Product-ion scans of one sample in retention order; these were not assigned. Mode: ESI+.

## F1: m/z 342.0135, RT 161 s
peak_mz = [69.0340, 199.9879, 200.0365, 225.9658, 243.9766, 252.9894, 261.9868, 265.9975, 284.0063]
height = [9, 7, 4, 6, 100, 9, 20, 28, 6]

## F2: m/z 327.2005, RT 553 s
peak_mz = [89.0599, 98.9842, 133.0854, 174.9914]
height = [24, 100, 9, 15]

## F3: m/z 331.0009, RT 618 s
peak_mz = [98.9841, 102.0911, 176.9885]
height = [100, 16, 14]

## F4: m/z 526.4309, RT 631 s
peak_mz = [74.0967, 209.1632, 210.1470, 336.2271, 435.3304, 453.3417]
height = [15, 8, 4, 4, 43, 100]

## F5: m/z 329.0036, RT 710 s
peak_mz = [98.9842, 174.9918, 176.9883]
height = [100, 11, 6]

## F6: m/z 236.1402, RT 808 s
peak_mz = [96.0212, 123.1164, 136.0518, 142.1220, 180.0774, 236.1402]
height = [6, 8, 68, 81, 6, 100]

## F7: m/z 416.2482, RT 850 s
peak_mz = [71.0859, 74.0968, 103.0212, 105.0367, 121.0313, 139.0417, 165.0574, 217.1618, 241.0559, 251.1664, 259.0656, 353.1814, 371.1902]
height = [5, 25, 5, 20, 37, 57, 12, 6, 6, 20, 19, 4, 100]

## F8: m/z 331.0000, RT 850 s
peak_mz = [98.9842, 174.9920, 176.9881]
height = [100, 5, 11]

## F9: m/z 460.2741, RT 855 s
peak_mz = [67.9104, 74.0967, 105.0365, 121.0316, 139.0417, 147.0468, 149.0623, 165.0571, 183.0684, 217.1610, 251.1651, 277.1815, 303.0910, 353.1782, 415.2158]
height = [4, 19, 6, 19, 12, 12, 10, 22, 19, 11, 10, 6, 11, 6, 100]

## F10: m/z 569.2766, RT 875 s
peak_mz = [211.1296, 259.0965, 260.1039, 261.1121, 331.1533, 380.1271, 381.1366, 569.2755]
height = [19, 12, 28, 46, 100, 21, 58, 34]

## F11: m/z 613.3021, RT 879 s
peak_mz = [183.0985, 211.1294, 255.1556, 259.0943, 260.1041, 261.1124, 303.1227, 304.1297, 305.1380, 331.1533, 375.1796, 380.1292, 381.1362, 424.1550, 425.1620, 613.2994]
height = [5, 11, 31, 9, 14, 30, 18, 41, 53, 55, 100, 15, 40, 21, 52, 47]

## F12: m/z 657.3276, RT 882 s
peak_mz = [57.0849, 102.0672, 155.0679, 183.0985, 211.1319, 255.1571, 259.0966, 260.1054, 261.1127, 299.1817, 305.1392, 331.1542, 347.1473, 348.1557, 349.1635, 371.7199, 375.1808, 380.1285, 381.1361, 419.2061, 423.1255, 424.1578, 468.1827, 469.1884, 534.2075, 567.4763, 657.3246]
height = [4, 4, 7, 5, 5, 6, 6, 8, 7, 72, 8, 35, 33, 65, 99, 5, 20, 8, 27, 100, 6, 6, 33, 50, 5, 5, 42]

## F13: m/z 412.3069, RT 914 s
peak_mz = [74.0967, 227.0938, 339.2188]
height = [100, 16, 18]

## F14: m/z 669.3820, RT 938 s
peak_mz = [387.2346, 431.2596, 480.2361, 481.2430, 669.3828]
height = [5, 100, 35, 70, 67]

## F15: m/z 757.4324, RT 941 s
peak_mz = [66.9551, 82.1162, 155.0677, 183.0983, 199.0947, 211.1312, 212.9120, 227.1227, 271.1487, 287.1489, 299.1810, 343.2075, 349.1633, 387.2323, 392.1810, 393.1901, 431.2597, 437.2160, 441.4772, 475.2850, 480.2350, 481.2408, 525.2661, 603.6885, 686.2303, 757.4345]
height = [4, 5, 8, 7, 6, 7, 6, 9, 7, 6, 25, 26, 23, 44, 6, 29, 88, 27, 6, 51, 31, 55, 38, 6, 6, 100]

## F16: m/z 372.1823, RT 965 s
peak_mz = [74.0967, 253.1785, 283.1355, 285.1501, 372.1820]
height = [9, 100, 26, 11, 10]

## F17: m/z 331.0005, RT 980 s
peak_mz = [67.0140, 98.9841, 176.9886]
height = [5, 100, 11]

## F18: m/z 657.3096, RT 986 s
peak_mz = [67.9198, 211.1297, 259.0943, 260.1044, 261.1118, 263.0372, 299.1634, 313.0193, 331.1534, 347.1316, 348.1377, 349.1453, 379.1187, 380.1280, 381.1356, 419.1873, 451.1776, 468.1576, 469.1718, 500.1525, 501.1594, 616.3883, 657.3129]
height = [5, 11, 10, 24, 54, 16, 6, 4, 78, 4, 7, 16, 12, 35, 100, 45, 33, 7, 19, 14, 26, 13, 34]

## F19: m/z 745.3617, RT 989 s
peak_mz = [183.0986, 263.0376, 299.1826, 347.1497, 348.1573, 349.1642, 419.2051, 467.1716, 468.1802, 469.1863, 539.2311, 588.2019, 589.2104, 745.3588]
height = [5, 5, 57, 21, 43, 73, 100, 13, 47, 78, 28, 12, 17, 9]

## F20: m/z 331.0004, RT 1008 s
peak_mz = [98.9841, 174.9917, 176.9884]
height = [100, 5, 11]

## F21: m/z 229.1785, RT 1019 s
peak_mz = [55.0546, 57.0340, 67.0547, 69.0702, 71.0494, 81.0700, 83.0858, 85.0648, 87.0805, 95.0856, 97.0647, 97.1012, 107.0854, 109.1009, 111.1173, 119.0852, 119.8327, 121.1009, 123.1165, 127.1111, 133.1008, 151.1110, 165.1632, 169.0833, 175.1475, 183.1740, 193.1583, 229.1780]
height = [6, 89, 13, 32, 6, 37, 25, 22, 11, 94, 9, 45, 6, 96, 6, 12, 6, 57, 31, 6, 12, 6, 73, 6, 71, 31, 7, 100]

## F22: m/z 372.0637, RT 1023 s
peak_mz = [67.9221, 98.9840, 174.9917, 250.9988, 251.3160, 275.2774]
height = [11, 100, 52, 11, 6, 6]

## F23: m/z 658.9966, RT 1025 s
peak_mz = [98.9842, 174.9914, 176.9884, 252.9958]
height = [100, 23, 26, 6]

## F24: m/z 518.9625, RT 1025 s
peak_mz = [77.0155, 81.0704, 98.9841, 112.1430, 138.8671, 139.0151, 174.9916, 268.8458, 270.8420, 286.8566, 299.0603, 308.8763, 338.2256, 379.8055]
height = [24, 5, 100, 5, 5, 45, 24, 27, 6, 28, 21, 12, 5, 6]

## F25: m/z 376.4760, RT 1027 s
peak_mz = [67.9151, 77.0155, 79.0124, 81.0703, 98.9843, 139.0151, 174.9915, 176.9888, 268.8468, 270.8427, 288.8574, 293.1829, 302.1865, 303.6949, 308.8774, 326.8876]
height = [13, 41, 10, 6, 100, 57, 8, 28, 7, 10, 7, 7, 12, 6, 8, 8]

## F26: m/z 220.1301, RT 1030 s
peak_mz = [67.9135, 67.9182, 205.1574, 209.1237, 220.1303]
height = [4, 4, 42, 96, 100]

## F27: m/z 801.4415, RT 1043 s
peak_mz = [431.2587, 475.2858, 523.2526, 524.2604, 525.2673, 595.3091, 644.2841, 645.2908, 801.4360]
height = [6, 100, 15, 55, 92, 40, 17, 25, 11]

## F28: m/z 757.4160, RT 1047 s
peak_mz = [199.0937, 387.2353, 431.2596, 479.2268, 480.2355, 481.2419, 551.2842, 600.2565, 601.2671, 757.4184]
height = [6, 6, 100, 19, 41, 97, 53, 18, 26, 18]

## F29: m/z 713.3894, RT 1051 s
peak_mz = [111.0414, 155.0676, 183.0986, 271.1505, 387.2336, 435.2003, 436.2085, 437.2162, 507.2579, 556.2327, 557.2395, 713.3918]
height = [4, 7, 5, 4, 100, 22, 61, 98, 69, 26, 36, 19]

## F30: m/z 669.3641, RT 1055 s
peak_mz = [271.1507, 299.1824, 343.2075, 391.1742, 392.1824, 393.1899, 463.2318, 512.2067, 513.2138, 669.3652]
height = [7, 7, 97, 24, 52, 100, 82, 25, 43, 27]

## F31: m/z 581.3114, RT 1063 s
peak_mz = [211.1298, 255.1552, 260.1039, 261.1121, 303.1223, 304.1300, 305.1376, 343.1883, 349.1463, 375.1796, 393.1721, 424.1544, 425.1620, 581.3121]
height = [8, 40, 9, 14, 24, 38, 95, 16, 13, 100, 13, 37, 51, 56]

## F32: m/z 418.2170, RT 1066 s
peak_mz = [119.0853, 120.0886, 121.0918]
height = [100, 80, 25]

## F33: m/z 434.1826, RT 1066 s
peak_mz = [119.0853, 120.0886, 121.0919, 135.0800, 136.0836, 144.0248, 153.0301, 166.0379, 169.0511, 175.0432, 185.0114, 211.0615, 233.0744, 236.0870, 257.0320, 300.1100]
height = [100, 30, 6, 19, 11, 11, 8, 75, 6, 18, 4, 6, 57, 9, 7, 5]

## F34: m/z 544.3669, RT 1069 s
peak_mz = [74.0967, 121.0317, 139.0419, 165.0571, 205.1250, 217.1606, 221.1188, 239.1301, 277.1821, 359.1541, 471.2799]
height = [100, 10, 7, 6, 10, 13, 10, 15, 8, 4, 49]

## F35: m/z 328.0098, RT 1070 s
peak_mz = [84.9597, 98.9842, 174.9912, 177.0067, 203.0943, 217.1098, 287.1153, 305.1257]
height = [8, 100, 9, 5, 5, 7, 12, 14]

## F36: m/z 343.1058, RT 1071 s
peak_mz = [83.9986, 96.0275, 101.1037, 172.9890, 174.9678, 188.9471, 190.9962, 194.9627, 202.9632, 220.9737, 238.0655, 268.1333]
height = [6, 5, 6, 26, 14, 11, 7, 6, 100, 42, 9, 6]

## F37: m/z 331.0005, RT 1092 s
peak_mz = [98.9842, 174.9916, 176.9884]
height = [100, 4, 10]

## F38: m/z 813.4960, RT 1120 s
peak_mz = [184.0726, 271.1497, 563.3335, 607.3635, 656.3378, 657.3463, 813.4969]
height = [36, 7, 9, 100, 35, 50, 30]

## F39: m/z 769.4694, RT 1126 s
peak_mz = [67.9284, 271.1511, 519.3136, 563.3376, 612.3109, 613.3197, 769.4706]
height = [4, 8, 8, 100, 34, 58, 35]

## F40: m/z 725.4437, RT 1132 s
peak_mz = [199.0931, 271.1514, 519.3117, 568.2863, 569.2937, 725.4455]
height = [6, 6, 100, 35, 64, 46]

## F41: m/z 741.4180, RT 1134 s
peak_mz = [403.2065, 491.2581, 535.2860, 584.2603, 585.2683, 741.4186]
height = [4, 13, 100, 34, 66, 36]

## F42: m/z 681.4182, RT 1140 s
peak_mz = [271.1504, 475.2859, 524.2608, 525.2685, 681.4177]
height = [8, 100, 29, 62, 51]

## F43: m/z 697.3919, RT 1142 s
peak_mz = [67.9263, 199.0727, 287.1254, 491.2598, 540.2361, 541.2429, 680.1967, 697.3934]
height = [5, 5, 5, 100, 31, 72, 5, 48]

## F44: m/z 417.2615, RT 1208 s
peak_mz = [211.1296, 260.1039, 261.1120, 417.2627]
height = [20, 22, 64, 100]

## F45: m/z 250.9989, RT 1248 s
peak_mz = [59.0496, 89.0598, 98.9842, 191.1422]
height = [21, 4, 100, 14]

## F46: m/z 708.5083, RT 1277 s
peak_mz = [57.0704, 89.0596, 133.0854, 277.2153, 495.2645, 551.3257, 607.3892, 663.4492]
height = [4, 18, 13, 4, 38, 92, 100, 48]

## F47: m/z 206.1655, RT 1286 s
peak_mz = [57.0704, 58.0738, 149.0228, 150.0262, 191.1423, 206.1662]
height = [9, 4, 44, 93, 100, 8]

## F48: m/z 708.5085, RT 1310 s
peak_mz = [57.0705, 89.0598, 133.0855, 495.2638, 551.3267, 607.3887, 663.4508]
height = [5, 6, 5, 34, 92, 100, 44]

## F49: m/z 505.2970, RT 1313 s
peak_mz = [299.1618, 348.1367, 349.1455, 505.2973]
height = [64, 28, 78, 100]

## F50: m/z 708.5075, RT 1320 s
peak_mz = [57.0704, 89.0596, 495.2647, 551.3262, 607.3880, 663.4512]
height = [5, 5, 32, 91, 100, 39]

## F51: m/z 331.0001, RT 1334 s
peak_mz = [98.9841, 174.9917, 176.9884]
height = [100, 5, 10]

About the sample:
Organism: Lentibacter algarum
Acquired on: Q Exactive Plus
Preparation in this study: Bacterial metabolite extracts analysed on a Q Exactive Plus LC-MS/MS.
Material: bacterial metabolite extract
Setting: Wadden Sea isolate
Project: microbeMASST submission MPI Bremen
Tags: Bacteria, Metabolite extract
Accession: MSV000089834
